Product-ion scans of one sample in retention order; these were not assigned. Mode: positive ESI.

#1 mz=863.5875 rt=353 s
264.2674 (13.3);
265.2712 (8.7);
503.5003 (9.3);
520.5073 (26.8);
521.5112 (66.6);
538.5185 (4.6);
539.5212 (13.3);
603.5338 (17.9);
683.5605 (4.3);
805.5565 (5.7);
845.6166 (100.0)

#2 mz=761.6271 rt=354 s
184.0728 (22.1);
703.5734 (100.0);
761.6237 (21.0)

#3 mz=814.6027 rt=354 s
184.0728 (10.1);
756.5510 (100.0);
814.6039 (33.2)

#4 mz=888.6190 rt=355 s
184.0707 (5.8);
341.3030 (5.7);
342.3087 (4.1);
627.5290 (17.0);
628.5346 (98.3);
830.5589 (100.0)

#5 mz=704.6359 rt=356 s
124.9994 (8.6);
184.0723 (100.0);
184.9603 (7.2);
185.0748 (40.8);
686.5667 (22.5);
702.3350 (11.1)

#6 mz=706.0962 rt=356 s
184.0731 (100.0);
185.0756 (35.6);
186.0770 (17.0);
687.5734 (4.1)

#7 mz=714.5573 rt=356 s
184.0726 (26.3);
542.4935 (13.1);
573.4868 (14.4);
666.4830 (30.2);
703.5749 (100.0);
704.5879 (7.9);
714.5497 (31.6)

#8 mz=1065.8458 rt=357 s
184.0733 (8.7);
666.4798 (6.0);
703.5688 (100.0);
704.5830 (5.8);
725.5499 (55.0);
1065.8431 (37.6)

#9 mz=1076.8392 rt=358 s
666.4780 (10.3);
725.5551 (100.0);
726.5534 (6.2);
1076.8353 (67.4)

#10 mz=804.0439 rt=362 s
146.9810 (7.0);
599.4965 (13.2);
620.4738 (5.1);
621.4837 (74.1);
744.4578 (5.0);
745.4749 (100.0);
745.5582 (6.3);
801.9860 (5.6);
802.5330 (7.0);
804.0414 (11.9)

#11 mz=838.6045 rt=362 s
184.0708 (11.9);
780.5522 (100.0);
838.6017 (39.8)

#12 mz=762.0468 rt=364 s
184.0728 (6.2);
478.3314 (1.2);
500.3109 (1.6);
502.3281 (5.9);
502.4919 (0.8);
520.5045 (1.4);
542.4796 (0.7);
546.5269 (1.1);
573.4794 (0.8);
599.5007 (3.4);
621.9276 (2.8);
622.4333 (0.8);
652.4514 (1.2);
664.2513 (0.7);
666.4844 (1.9);
682.4642 (1.6);
703.5698 (10.4);
704.5859 (2.4);
725.5554 (9.0);
732.5112 (1.5);
739.4933 (1.3);
762.0442 (100.0)

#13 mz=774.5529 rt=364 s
184.0708 (8.8);
502.3203 (1.3);
502.3442 (1.0);
522.3485 (0.8);
526.3319 (1.8);
583.4496 (0.8);
599.5127 (0.8);
633.5373 (1.3);
646.4250 (0.9);
715.4860 (2.5);
725.5444 (0.9);
726.5447 (0.9);
744.5388 (2.9);
744.5687 (1.3);
745.5008 (1.0);
751.5801 (2.4);
752.5748 (0.9);
766.5506 (7.2);
767.5030 (1.4);
772.0491 (1.9);
772.0768 (2.1);
774.5493 (100.0)

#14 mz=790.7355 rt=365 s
184.0718 (31.4);
369.3479 (100.0);
404.3872 (34.4);
585.4823 (7.8);
607.4636 (71.9);
649.5188 (4.9);
703.5660 (5.1);
731.4592 (72.9);
731.5237 (4.5);
732.5783 (7.0);
751.5796 (18.7);
752.5712 (15.1);
776.5696 (5.1);
778.5432 (10.4);
782.5687 (8.7)

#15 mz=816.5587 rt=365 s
184.0723 (7.5);
633.4884 (6.3);
757.4792 (8.0);
757.5334 (3.0);
757.5674 (2.9);
758.5562 (65.2);
804.5514 (14.1);
816.5514 (100.0)

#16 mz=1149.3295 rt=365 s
667.4868 (1.7);
692.4966 (1.6);
725.5468 (9.9);
725.5916 (1.9);
726.5571 (8.0);
728.5336 (3.3);
735.5832 (1.6);
750.5473 (1.7);
751.5710 (23.0);
751.6060 (2.7);
752.5839 (5.2);
753.5898 (3.5);
766.5192 (4.1);
766.5591 (2.5);
778.5361 (1.9);
779.5093 (2.1);
790.5096 (1.7);
802.5472 (2.3);
804.5414 (9.3);
805.5635 (2.5);
806.5752 (2.1);
1149.3251 (100.0)

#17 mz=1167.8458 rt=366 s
692.4875 (2.3);
692.5219 (1.4);
725.5486 (12.1);
726.5594 (1.9);
743.4563 (1.7);
751.5704 (26.0);
752.5536 (1.4);
752.5764 (1.5);
766.5333 (1.5);
769.4744 (1.3);
778.5341 (7.1);
778.5598 (1.5);
802.5206 (2.4);
802.5436 (1.4);
804.5402 (5.0);
804.5707 (1.1);
805.5616 (1.7);
828.5155 (1.9);
828.5558 (8.1);
1137.8259 (1.3);
1167.8323 (100.0)

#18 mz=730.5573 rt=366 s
184.0725 (100.0);
185.0755 (28.4);
712.5795 (8.8);
728.2585 (5.7)

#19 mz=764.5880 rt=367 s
184.0721 (39.4);
579.5306 (8.4);
623.5010 (51.5);
706.5347 (100.0)

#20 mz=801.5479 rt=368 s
184.0725 (7.5);
219.1734 (23.8);
444.2224 (1.1);
502.3264 (1.6);
595.4567 (1.0);
618.5239 (1.6);
719.4916 (1.2);
742.4995 (3.0);
784.5276 (3.7);
801.5534 (100.0)

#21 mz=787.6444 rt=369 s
184.0731 (28.6);
727.5747 (7.6);
729.5883 (100.0)

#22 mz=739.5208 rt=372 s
556.5026 (60.6);
598.5018 (8.1);
680.4987 (100.0)

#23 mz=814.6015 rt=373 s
184.0722 (20.7);
756.5523 (35.9);
806.5662 (100.0)

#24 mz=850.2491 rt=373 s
184.0723 (4.2);
223.0603 (2.4);
267.0018 (2.3);
281.0497 (8.1);
297.0825 (3.6);
341.0180 (7.1);
355.0676 (29.2);
371.1019 (20.7);
415.0379 (2.1);
429.0844 (9.5);
445.1184 (14.1);
503.1032 (5.3);
519.1285 (2.2);
593.1602 (1.5);
732.5484 (3.3);
799.1956 (1.5);
815.1877 (2.7);
815.2147 (6.8);
850.2510 (100.0)

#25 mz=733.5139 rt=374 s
124.9992 (4.3);
184.0720 (100.0);
185.0751 (36.5);
731.2101 (9.6)

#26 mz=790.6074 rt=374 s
184.0721 (26.1);
732.5500 (100.0)

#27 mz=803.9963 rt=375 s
184.0720 (100.0);
185.0760 (11.8);
599.5078 (6.0);
621.4841 (41.1);
745.4739 (53.1);
782.5673 (77.1);
783.5671 (95.0);
784.5695 (34.3)

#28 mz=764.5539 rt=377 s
184.0732 (10.4);
579.5330 (37.3);
623.5017 (100.0)

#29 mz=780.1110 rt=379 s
146.9799 (4.9);
184.0733 (45.3);
185.0762 (5.5);
575.5018 (13.0);
597.4853 (48.3);
721.4713 (82.5);
758.5663 (49.2);
759.5659 (100.0);
760.5756 (48.1)

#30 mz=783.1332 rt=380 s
125.0004 (7.4);
184.0732 (100.0);
185.0757 (14.1);
781.0695 (5.2)

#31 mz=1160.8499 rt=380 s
184.0733 (11.3);
597.4889 (4.8);
721.4747 (5.6);
722.4885 (4.1);
745.4805 (5.2);
746.4858 (4.2);
758.5714 (69.3);
759.5713 (36.8);
780.5500 (100.0);
781.5540 (60.1);
782.5613 (29.6);
782.5886 (14.3);
783.5641 (17.6);
783.6045 (5.4);
804.5481 (59.8);
805.5443 (28.8);
1160.8436 (73.1)

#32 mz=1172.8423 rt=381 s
184.0747 (11.6);
597.4966 (6.5);
621.4612 (6.7);
745.4764 (5.9);
746.4902 (8.7);
758.5375 (4.6);
758.5618 (40.4);
759.5584 (8.4);
759.5969 (16.2);
780.5435 (55.2);
780.5854 (12.1);
781.5490 (26.2);
781.5815 (13.2);
782.5681 (86.3);
783.5538 (17.8);
783.5906 (7.1);
784.5735 (7.5);
804.5482 (100.0);
805.5448 (65.1);
805.5975 (7.2);
806.5711 (12.0);
1172.8270 (67.9)

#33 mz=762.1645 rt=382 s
124.9997 (4.4);
184.0728 (100.0);
185.0759 (42.9);
186.0771 (33.7);
187.0808 (5.5)

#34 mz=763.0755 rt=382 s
124.9991 (4.0);
184.0727 (100.0);
185.0751 (53.7);
186.0772 (51.8);
187.0809 (13.5)

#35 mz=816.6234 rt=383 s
184.0725 (12.3);
758.5679 (100.0);
816.6164 (24.0)

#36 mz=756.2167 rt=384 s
184.0726 (100.0)

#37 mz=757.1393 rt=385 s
184.0723 (100.0);
185.0757 (7.7)

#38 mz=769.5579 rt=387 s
184.0730 (27.0);
579.5325 (7.1);
580.5336 (62.9);
597.4820 (9.4);
721.4739 (14.1);
752.5557 (6.1);
758.5650 (100.0);
759.5727 (5.6)

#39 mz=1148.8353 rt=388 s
184.0720 (7.6);
721.4982 (6.6);
722.4715 (4.4);
758.5685 (94.5);
759.5775 (34.9);
759.6173 (4.4);
780.5515 (100.0);
781.5541 (44.5);
1148.8380 (45.8)

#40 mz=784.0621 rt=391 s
125.0001 (4.6);
184.0733 (100.0);
782.0782 (14.1)

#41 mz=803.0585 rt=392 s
184.0724 (38.3);
185.0779 (7.9);
219.1784 (5.5);
463.3314 (2.8);
478.3137 (2.9);
502.3235 (2.1);
502.3380 (8.3);
504.3481 (1.7);
528.3425 (3.3);
601.5200 (1.8);
602.5035 (1.9);
640.6188 (4.3);
674.4103 (2.9);
729.4734 (2.0);
743.5018 (3.4);
763.4621 (2.1);
782.5726 (6.8);
784.5724 (4.9);
785.5739 (6.0);
786.6237 (1.6);
787.5779 (1.6);
803.0510 (100.0)

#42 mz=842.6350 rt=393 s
184.0727 (10.3);
784.5818 (100.0);
842.6320 (25.1)

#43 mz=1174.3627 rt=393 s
184.0734 (7.8);
623.4799 (4.7);
747.4695 (5.6);
747.5000 (9.1);
758.5677 (37.1);
759.5862 (5.5);
780.5466 (60.8);
782.5258 (5.2);
784.5782 (95.0);
785.5933 (4.1);
806.5627 (100.0);
807.5623 (8.3);
1174.3500 (72.2)

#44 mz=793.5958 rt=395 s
184.0730 (17.4);
185.0763 (2.4);
652.5367 (1.6);
784.5840 (16.2);
785.5891 (14.6);
793.5902 (100.0)

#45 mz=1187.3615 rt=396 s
184.0723 (5.0);
747.4859 (6.6);
784.5834 (71.8);
806.5635 (100.0);
807.5775 (9.8);
1187.3588 (53.4)

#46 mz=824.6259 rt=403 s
184.0724 (27.7);
185.0757 (4.5);
766.5699 (100.0)

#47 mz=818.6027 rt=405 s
184.0732 (18.4);
760.5822 (18.6);
818.6039 (100.0)

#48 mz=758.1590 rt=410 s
184.0733 (100.0)

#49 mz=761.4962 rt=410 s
86.0980 (4.2);
125.0004 (9.8);
184.0731 (100.0);
184.8567 (5.0);
184.9617 (6.2);
185.0755 (36.8);
496.3370 (4.2);
497.3432 (5.1);
759.1609 (20.6)

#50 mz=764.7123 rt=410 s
184.0733 (74.0);
185.0762 (37.9);
186.0775 (38.7);
187.0809 (10.3);
579.5337 (100.0);
762.1580 (5.1)

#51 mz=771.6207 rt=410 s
184.0736 (100.0);
185.0766 (16.8);
599.4994 (7.3);
723.4940 (12.3);
760.5831 (87.0);
761.5859 (5.9)

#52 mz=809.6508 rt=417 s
184.0731 (31.4);
626.5201 (2.9);
750.5087 (4.0);
786.5932 (3.4);
791.6399 (2.0);
807.0644 (1.4);
809.6433 (100.0)

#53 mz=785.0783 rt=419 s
184.0726 (100.0);
185.0760 (6.8);
783.5768 (4.1)

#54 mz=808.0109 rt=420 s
146.9809 (5.9);
184.0729 (57.7);
185.0746 (4.2);
603.5308 (13.6);
625.5140 (64.9);
749.5051 (100.0);
786.5995 (48.5);
787.6030 (61.6);
788.6143 (10.7);
806.0078 (4.7)

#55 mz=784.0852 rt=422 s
184.0725 (100.0);
185.0761 (5.6)

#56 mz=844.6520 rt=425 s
184.0729 (10.2);
786.5988 (100.0);
844.6478 (26.8)

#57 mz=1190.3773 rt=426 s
184.0728 (4.6);
749.5080 (6.4);
786.6003 (62.3);
787.6090 (5.1);
808.5768 (100.0);
809.5853 (5.5);
1190.3762 (47.5)

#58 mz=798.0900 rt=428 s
184.0728 (100.0);
185.0765 (5.8);
749.5072 (4.5);
786.6027 (29.1);
787.6042 (26.5);
798.0896 (9.0)

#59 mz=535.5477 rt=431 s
252.2671 (11.3);
253.2713 (9.7);
264.2680 (95.6);
265.2719 (100.0);
282.2790 (13.6);
283.2810 (14.5);
505.5181 (7.0);
517.5186 (27.2)

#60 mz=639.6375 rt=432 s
88.1129 (32.3);
264.2648 (5.0);
264.2824 (2.5);
510.1869 (1.7);
534.5215 (20.4);
552.5055 (1.8);
552.5358 (10.7);
622.3170 (25.7);
622.4006 (1.9);
639.6339 (100.0)

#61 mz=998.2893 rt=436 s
223.0634 (1.2);
281.0503 (4.2);
341.0150 (4.7);
355.0673 (14.8);
371.1027 (14.3);
415.0291 (0.7);
429.0856 (9.9);
445.1224 (10.8);
503.0950 (2.8);
503.1162 (3.1);
519.1343 (3.1);
812.5991 (1.0);
812.6379 (2.1);
813.5944 (0.7);
834.5573 (0.8);
947.2379 (1.5);
963.1951 (1.2);
963.2310 (4.9);
963.2737 (6.2);
981.5625 (2.4);
981.6235 (0.7);
998.2883 (100.0)

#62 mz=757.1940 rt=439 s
125.0036 (8.6);
184.0721 (100.0);
363.2750 (22.1);
364.2729 (11.8);
615.5407 (15.3);
738.6396 (16.8);
739.6219 (21.0)

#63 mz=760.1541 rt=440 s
184.0730 (100.0);
185.0760 (4.9)

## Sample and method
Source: Homo sapiens
Sample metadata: method: positive mode QTOF; material: serum; time: 12 months; clinical group: fatty liver disease (NAFLD); treatment: subcutaneous leptin
Title: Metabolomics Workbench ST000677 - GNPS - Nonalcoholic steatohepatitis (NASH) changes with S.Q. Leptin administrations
